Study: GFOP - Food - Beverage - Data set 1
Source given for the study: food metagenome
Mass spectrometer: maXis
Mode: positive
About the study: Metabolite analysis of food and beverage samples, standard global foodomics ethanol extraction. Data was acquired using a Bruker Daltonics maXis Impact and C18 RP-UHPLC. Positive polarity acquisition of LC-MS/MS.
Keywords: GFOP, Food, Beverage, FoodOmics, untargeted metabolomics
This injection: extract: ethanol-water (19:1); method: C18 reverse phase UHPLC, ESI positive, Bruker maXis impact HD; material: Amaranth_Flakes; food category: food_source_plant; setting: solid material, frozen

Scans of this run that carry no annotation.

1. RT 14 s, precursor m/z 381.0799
138.0567 13
144.0644 6
204.0858 5
219.0272 9
266.1643 10
381.0764 100

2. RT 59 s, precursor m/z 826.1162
188.0702 20
189.0746 5
203.0539 6
205.0959 11
621.9093 4
622.0276 100
623.0311 15

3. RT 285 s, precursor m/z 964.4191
120.0815 9
136.0753 25
159.0918 27
181.0949 10
188.0708 38
205.0979 100
206.0975 9
215.0831 9
229.1338 10
257.1288 47
258.1324 9
281.1291 9
285.1219 31
292.1284 42
302.1494 24
344.1625 18
354.1461 8
372.1558 15
389.1827 43
429.1747 10
498.2349 8
558.2347 37
559.2391 12
576.2480 46
577.2437 11
593.2769 14
645.2970 9
964.4229 20

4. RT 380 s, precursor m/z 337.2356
259.1191 12
337.2352 100

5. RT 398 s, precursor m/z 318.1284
81.0698 13
98.9764 6
105.0726 6
109.0983 10
136.9305 50
142.9999 8
149.0592 8
154.9411 94
155.0097 6
172.9521 78
174.9512 7
177.0103 10
190.9621 100
192.9573 20
208.9772 7
210.9691 32
216.9756 6
228.9769 58
230.9911 7
237.0273 14
238.9623 6
246.9894 46
255.0380 15
280.9700 8
298.9808 13

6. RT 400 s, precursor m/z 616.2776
95.0832 5
155.0086 7
176.9937 10
195.0056 4
203.0514 5
261.0381 4
263.2359 6
265.0092 19
283.0187 33
286.9904 14
313.2735 8
337.2728 100
338.2773 18
357.0577 7
377.2647 6
439.2217 33
440.2331 7
457.2326 13
473.1956 7
474.2176 4
539.9996 8
601.2711 5

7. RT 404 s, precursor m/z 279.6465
86.0952 13
98.9845 8
104.1074 21
112.9897 6
124.9998 65
128.9851 6
131.0002 15
136.9299 14
139.0295 12
146.9962 7
149.0115 6
154.9399 14
162.9462 5
166.0634 11
172.9512 11
180.9554 12
181.0264 17
184.0730 100
185.0786 11
190.9605 13
198.9669 22
199.9741 6
216.9801 22
217.9841 6
222.0771 5
228.9770 7
240.0985 37
258.0395 5

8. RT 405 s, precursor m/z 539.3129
86.0961 11
93.0686 3
104.1080 18
109.1033 3
123.1158 5
124.9979 5
146.9808 100
147.1160 4
164.9874 4
184.0717 27
212.0508 9
216.9801 5
240.0977 12
322.9597 6
337.2034 11
337.2744 76
338.2784 20
355.2200 5
359.2585 5
364.0271 4
371.1783 5
371.6857 6
473.1924 19
474.2034 4
483.2462 65
484.2458 12
502.2789 4
539.3156 15

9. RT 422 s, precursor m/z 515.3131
86.0954 4
104.1065 53
105.1102 4
146.9817 17
184.0732 10
198.9676 3
212.0534 3
216.9767 4
240.1004 4
313.2740 30
314.2791 6
449.2005 4
459.2471 100
460.2517 15
478.2607 5
478.3294 19
479.3330 5
485.7745 6
486.2755 3
515.3122 9

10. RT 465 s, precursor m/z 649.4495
184.0724 5
346.2746 3
508.4002 2
509.3838 2
649.4514 100

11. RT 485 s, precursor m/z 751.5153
478.3277 4
751.5172 100

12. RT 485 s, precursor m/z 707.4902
184.0713 4
291.2324 3
707.4908 100

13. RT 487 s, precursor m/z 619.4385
125.9914 2
289.9422 1
290.9252 1
291.9355 1
331.9540 3
333.9528 1
349.9651 1
351.9594 1
352.9434 1
373.9673 2
391.9756 1
393.9702 6
395.9620 1
411.9849 1
413.9767 2
415.9716 6
455.9879 5
457.9839 2
475.9935 6
477.9895 13
540.0042 28
541.0099 2
558.0172 11
559.0125 1
619.4387 100

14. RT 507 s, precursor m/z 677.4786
184.0755 3
576.5112 4
577.5250 3
578.5347 2
677.4786 100

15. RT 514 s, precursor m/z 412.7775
160.0734 18
163.0105 20
319.1965 51
337.2040 100
355.2074 23

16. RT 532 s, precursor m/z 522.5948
184.0728 19
522.5977 100

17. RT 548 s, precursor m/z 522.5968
184.0740 5
270.3171 2
381.3272 3
522.5984 100

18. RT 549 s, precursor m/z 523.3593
184.0713 25
270.3149 7
521.3440 11
523.3615 100

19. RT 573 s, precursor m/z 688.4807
117.0903 99
175.1339 73
184.0730 74
186.1301 84
313.2769 49
353.2315 85
354.2316 52
409.2567 100
447.2976 82
505.3356 88
563.3825 47
672.4850 50
679.4521 53
685.4631 87
686.4603 65

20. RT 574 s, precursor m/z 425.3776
81.0690 50
83.0860 78
93.0706 37
95.0855 52
97.1005 46
107.0871 76
109.1008 41
119.0831 36
135.1189 77
147.1158 100
149.1333 53
157.1013 39
159.0958 38
159.1173 39
174.9937 36
189.1621 48
315.2668 89
409.3474 73
410.3503 33
425.3826 62

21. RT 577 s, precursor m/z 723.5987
184.0719 4
601.5201 1
623.5035 1
720.4863 2
721.4680 2
723.6013 100

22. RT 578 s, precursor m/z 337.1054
85.0992 4
256.2651 22
298.3103 100
299.3125 21

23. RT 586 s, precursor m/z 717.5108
115.0751 4
117.0900 7
175.1302 3
184.0767 3
186.1294 3
233.1748 4
239.2354 5
263.2409 4
282.2759 3
306.2758 5
313.2729 3
337.2803 4
447.2912 8
505.3296 4
535.4055 4
563.3835 3
573.4694 3
575.5040 100
576.5067 48
577.5147 14
578.5099 5
600.4951 3
621.4215 4
622.4306 3
679.4539 6
715.4595 13

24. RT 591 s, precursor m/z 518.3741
184.0733 54
361.1921 100
362.1960 36
417.2509 63
418.2594 21
473.3216 41
474.3244 21

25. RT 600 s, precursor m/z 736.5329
184.0730 6
482.3158 1
734.5686 1
736.5335 100

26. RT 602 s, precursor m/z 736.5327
184.0732 5
482.3080 1
597.4905 1
734.5630 1
736.5336 100

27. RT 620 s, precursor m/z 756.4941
184.0736 100
756.4908 77

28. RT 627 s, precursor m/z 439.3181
173.0212 100
174.0247 11
191.0292 7
439.3165 15

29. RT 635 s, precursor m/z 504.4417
91.0553 4
137.0588 100
138.0613 14
151.0751 6
154.0858 31
160.0618 4
160.0857 4
335.1414 4
391.2029 5
501.3700 6
502.4707 6
504.4434 17

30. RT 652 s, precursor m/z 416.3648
122.0725 5
123.0797 4
135.0803 3
150.0672 56
151.0749 100
152.0799 14
163.0751 5
177.0912 7
191.1066 27
192.1104 5
205.1226 4
416.3656 52

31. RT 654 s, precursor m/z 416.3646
122.0726 6
123.0794 4
149.0961 4
150.0672 49
151.0751 100
152.0805 16
163.0751 6
177.0911 7
191.1063 25
192.1109 3
416.3654 35

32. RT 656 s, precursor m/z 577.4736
97.1012 5
159.0897 13
160.0743 22
177.1045 13
178.1054 5
282.2788 13
324.2906 5
559.4658 6
575.4539 100
577.4652 13

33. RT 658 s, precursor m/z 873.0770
87.0463 2
117.0907 1
157.1243 1
184.0737 2
200.1176 1
229.1414 1
417.2405 3
475.2833 1
476.2928 1
533.3274 2
534.3304 1
575.5051 1
591.3692 2
592.3849 1
649.4114 2
650.4070 1
707.4568 3
708.4528 1
765.5012 2
766.5037 1
823.5396 2
849.5798 2
850.0641 1
850.5730 1
870.6128 2
873.0761 100

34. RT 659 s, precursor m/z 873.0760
87.0437 1
417.2490 2
475.2889 3
476.2874 2
533.3323 2
534.3347 2
575.4911 1
591.3739 3
592.3753 2
601.5277 1
649.4216 4
707.4512 3
708.4696 1
765.4766 2
823.5485 1
849.5734 2
850.0722 2
870.5933 2
871.0788 1
873.0753 100

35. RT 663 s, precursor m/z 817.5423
184.0729 32
535.2892 11
536.2935 3
537.3042 8
814.5365 33
815.0306 25
815.5419 14
815.9859 3
816.0385 9
817.5412 100

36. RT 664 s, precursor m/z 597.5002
130.0652 11
146.0593 35
147.0643 6
158.0601 100
159.0637 10
175.0876 30
176.0884 5
313.2737 7
339.2890 5
405.4114 5
434.4335 14
435.4417 5
579.4871 14
580.4875 7
595.3821 4

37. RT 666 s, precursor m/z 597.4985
130.0626 6
146.0601 51
158.0603 100
159.0627 18
175.0869 26
313.2722 16
339.2888 6
405.4102 9
434.4375 19
435.4390 7
579.4852 10
595.3873 18

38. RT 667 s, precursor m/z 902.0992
87.0444 2
261.1715 1
417.2437 2
475.2831 2
476.2980 1
533.3295 3
591.3693 4
592.3740 2
601.5126 1
649.4117 3
650.4186 1
707.4595 3
765.4828 2
766.4888 1
823.5380 2
879.0926 2
881.5789 2
899.1121 1
899.6265 2
900.1277 1
902.0976 100

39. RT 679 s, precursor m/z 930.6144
87.0439 2
99.0806 2
200.1202 2
417.2478 2
475.2894 2
533.3164 1
591.3728 3
649.4138 2
707.4548 3
765.4926 2
823.5327 3
881.5909 1
907.5792 1
928.1360 2
928.6378 4
930.6158 100

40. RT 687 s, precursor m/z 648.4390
115.9650 2
389.2516 3
467.3077 2
554.3779 2
645.5076 4
648.4403 100

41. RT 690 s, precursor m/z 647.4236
117.0933 6
175.1354 7
389.2551 5
409.2725 5
438.2888 6
438.7803 5
447.2856 5
467.3109 6
475.2956 5
563.3707 5
621.4232 10
632.4270 10
647.4209 100

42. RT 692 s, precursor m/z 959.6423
99.0819 4
157.1210 2
229.1423 3
475.3003 3
592.3724 3
649.4199 2
650.4153 2
823.5359 4
959.6369 100

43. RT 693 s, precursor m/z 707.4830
639.4939 100
640.4990 54
641.5051 15
705.4492 5
705.5105 4

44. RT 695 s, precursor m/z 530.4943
121.0646 100
122.0681 6
138.0921 39
139.0936 4
530.4939 55

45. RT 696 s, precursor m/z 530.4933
121.0645 100
122.0687 9
138.0903 32
139.0944 4
530.4917 46

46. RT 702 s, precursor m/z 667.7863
311.3028 2
351.7243 2
365.2284 2
380.2463 2
447.2830 3
496.3383 2
608.5012 4
609.5143 2
630.4725 3
651.4315 3
651.7680 2
667.7859 100

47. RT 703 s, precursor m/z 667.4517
380.2437 2
389.2504 2
409.2615 2
438.2830 2
447.2913 2
481.3034 1
601.4867 4
608.4942 3
621.4247 2
630.4829 2
651.4333 2
651.7668 3
652.0997 2
652.4307 1
665.5317 2
667.4508 100

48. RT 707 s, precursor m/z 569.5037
94.0642 6
130.0650 26
136.0766 23
144.0815 14
145.0858 5
148.0758 100
149.0806 12
159.0883 23
160.0767 32
165.1037 9
177.1025 40
178.1011 5
191.0811 7
300.2896 5
405.4099 27
406.4085 9
407.4057 5
434.4318 27
435.4384 11
459.4156 5
476.4481 64
477.4495 17
566.4634 8
567.3592 6
567.4755 5
569.5005 17

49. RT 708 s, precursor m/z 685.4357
685.4356 100

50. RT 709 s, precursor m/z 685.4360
685.4363 100

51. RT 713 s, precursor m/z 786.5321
123.0891 11
124.0869 100
125.0827 30
126.0858 7
157.0238 6
184.0739 33
495.2655 8
551.3293 16
552.3184 8
607.3930 15
622.5097 6
623.5176 9
663.4484 12
784.4781 13
786.5258 20
